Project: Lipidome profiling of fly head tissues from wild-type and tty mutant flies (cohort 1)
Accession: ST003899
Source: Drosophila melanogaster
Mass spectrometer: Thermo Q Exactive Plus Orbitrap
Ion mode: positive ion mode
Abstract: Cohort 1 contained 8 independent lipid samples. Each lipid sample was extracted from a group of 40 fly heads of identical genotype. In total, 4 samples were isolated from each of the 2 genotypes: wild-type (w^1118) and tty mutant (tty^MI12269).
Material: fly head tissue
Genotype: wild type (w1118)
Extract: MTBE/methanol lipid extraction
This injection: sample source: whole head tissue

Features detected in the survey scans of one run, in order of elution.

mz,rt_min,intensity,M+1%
589.519,14.59,1.5e5,-
592.539,14.59,1.5e5,-
631.528,14.59,1.5e5,49
790.655,14.59,1.4e5,-
708.650,14.59,1.3e5,-
658.510,14.59,1.2e5,-
381.300,14.59,1.0e5,-
820.665,14.59,9.0e4,-
694.585,14.59,6.8e4,-
612.182,14.59,6.2e4,-
651.399,14.60,3.9e5,56
765.643,14.60,1.3e5,-
790.621,14.60,1.1e5,-
680.703,14.60,8.9e4,-
436.451,14.60,8.9e4,-
692.655,14.60,8.0e4,-
602.563,14.60,7.9e4,-
534.324,14.60,5.8e4,-
782.604,14.61,9.1e4,-
650.005,14.61,9.0e4,-
602.587,14.61,8.4e4,-
836.237,14.61,6.1e4,-
723.633,14.62,1.8e5,-
598.492,14.62,8.1e4,-
593.598,14.63,6.7e5,44
730.541,14.63,3.5e5,-
615.539,14.63,2.6e5,-
654.603,14.63,2.5e5,-
722.594,14.63,2.3e5,-
995.823,14.63,1.4e5,-
740.619,14.63,1.3e5,-
533.321,14.63,1.2e5,-
393.409,14.63,1.0e5,-
827.636,14.63,6.8e4,-
468.514,14.63,6.7e4,-
524.540,14.63,5.9e4,-
776.617,14.64,2.0e5,50
464.293,14.64,7.4e4,-
609.546,14.65,1.4e5,-
655.607,14.65,1.1e5,-
819.667,14.65,7.8e4,-
773.669,14.66,1.1e5,-
548.476,14.67,8.9e4,-
576.507,14.67,7.7e4,-
629.581,14.68,8.8e4,-
573.488,14.70,7.0e5,48
994.820,14.70,1.5e5,-
467.373,14.70,1.0e5,-
778.656,14.71,5.9e5,52
786.637,14.71,5.6e5,59
406.280,14.71,5.6e5,-
798.682,14.71,5.2e5,40
447.347,14.71,5.0e5,28
475.415,14.71,4.9e5,30
726.625,14.71,4.5e5,-
399.251,14.71,4.5e5,-
622.614,14.71,4.3e5,36
722.630,14.71,4.2e5,-
664.551,14.71,4.1e5,37
736.645,14.71,3.8e5,37
591.535,14.71,3.5e5,-
698.594,14.71,3.4e5,53
664.588,14.71,3.4e5,37
360.181,14.71,3.4e5,-
622.577,14.71,3.4e5,42
482.530,14.71,3.4e5,31
710.593,14.71,3.3e5,60
315.123,14.71,3.3e5,-
460.363,14.71,3.3e5,-
520.509,14.71,3.2e5,-
728.641,14.71,3.2e5,50
736.612,14.71,3.2e5,49
808.666,14.71,3.1e5,-
434.311,14.71,2.8e5,-
430.888,14.71,2.8e5,-
388.342,14.71,2.8e5,-
576.535,14.71,2.7e5,26
770.651,14.71,2.7e5,48
796.666,14.71,2.7e5,56
726.603,14.71,2.6e5,61
824.698,14.71,2.5e5,-
822.682,14.71,2.5e5,50
377.320,14.71,2.5e5,-
332.149,14.71,2.3e5,-
432.885,14.71,2.3e5,-
802.633,14.71,2.2e5,-
894.776,14.71,2.2e5,72
726.567,14.71,2.1e5,73
370.201,14.71,2.1e5,-
486.356,14.71,2.1e5,-
818.664,14.71,2.0e5,-
308.280,14.71,1.9e5,-
734.472,14.71,1.9e5,55
756.673,14.71,1.9e5,-
803.637,14.71,1.8e5,-
847.294,14.71,1.8e5,66
597.488,14.71,1.7e5,-
846.293,14.71,1.7e5,-
772.667,14.71,1.6e5,-
425.362,14.71,1.5e5,-
757.675,14.71,1.5e5,-
552.572,14.71,1.5e5,-
428.891,14.71,1.5e5,-
432.332,14.71,1.3e5,-
723.597,14.71,1.3e5,-
684.651,14.71,1.3e5,-
748.645,14.71,1.2e5,-
584.634,14.71,1.2e5,-
368.264,14.71,1.2e5,-
359.316,14.71,1.2e5,-
848.698,14.71,1.1e5,-
463.487,14.71,1.1e5,-
656.584,14.71,1.0e5,-
1060.640,14.71,1.0e5,79
403.233,14.71,9.9e4,-
707.600,14.71,9.4e4,-
826.633,14.71,9.2e4,-
920.756,14.71,8.9e4,-
521.530,14.71,8.8e4,-
905.764,14.71,8.8e4,-
426.345,14.71,8.6e4,-
521.457,14.71,8.6e4,-
365.136,14.71,8.3e4,-
610.614,14.71,8.3e4,-
819.691,14.71,8.1e4,-
331.284,14.71,8.0e4,-
878.818,14.71,7.8e4,-
535.545,14.71,7.4e4,-
746.607,14.72,4.1e5,60
706.598,14.72,1.2e5,-
388.212,14.72,1.2e5,-
399.347,14.72,8.7e4,-
695.602,14.72,7.3e4,-
751.562,14.72,6.8e4,-
818.686,14.73,1.4e5,-
984.800,14.74,2.5e5,81
580.539,14.74,1.3e5,-
897.717,14.74,9.7e4,-
676.660,14.75,6.5e4,-
920.792,14.76,1.1e5,-
668.572,14.76,1.1e5,-
529.462,14.77,4.4e5,-
810.682,14.77,2.5e5,57
829.652,14.77,1.7e5,-
786.672,14.77,1.3e5,-
896.713,14.77,1.2e5,-
996.836,14.77,1.2e5,-
669.623,14.77,7.5e4,-
605.551,14.78,3.7e5,-
341.305,14.78,2.8e5,-
825.701,14.78,1.1e5,-
1010.816,14.78,1.0e5,-
947.811,14.78,9.1e4,-
623.561,14.78,8.4e4,-
546.525,14.78,8.4e4,-
713.627,14.78,7.5e4,-
579.535,14.78,3.2e5,-
630.558,14.79,1.6e5,-
1054.297,14.79,1.4e5,-
1057.296,14.79,9.0e4,58
871.699,14.79,7.8e4,-
754.656,14.80,6.4e5,55
724.609,14.80,5.4e5,48
828.648,14.80,2.7e5,-
598.650,14.80,2.7e5,45
581.551,14.80,1.8e5,-
530.465,14.80,1.6e5,-
1055.298,14.80,1.6e5,-
606.554,14.80,1.4e5,-
844.680,14.80,1.2e5,-
649.644,14.80,1.2e5,-
395.425,14.80,1.1e5,-
946.807,14.80,1.1e5,-
598.577,14.80,9.5e4,-
645.544,14.80,9.5e4,-
342.308,14.80,8.5e4,-
670.599,14.80,7.8e4,-
355.284,14.81,1.5e5,-
695.592,14.81,7.7e4,-
761.219,14.81,7.0e4,-
694.562,14.81,6.4e4,-
549.561,14.82,1.0e5,-
930.776,14.82,6.1e4,-
740.667,14.83,1.1e5,-
563.540,14.83,6.8e4,-
659.522,14.84,4.1e5,54
762.638,14.84,3.5e5,55
648.641,14.84,2.8e5,-
684.604,14.84,1.5e5,-
826.714,14.84,1.4e5,-
705.585,14.84,1.3e5,-
954.797,14.84,1.1e5,70
522.431,14.84,8.4e4,-
668.655,14.84,7.2e4,-
720.686,14.84,7.1e4,-
675.497,14.84,6.3e4,-
713.649,14.84,6.3e4,-
596.635,14.84,5.8e4,-
628.588,14.85,3.5e5,50
788.653,14.85,3.1e5,62
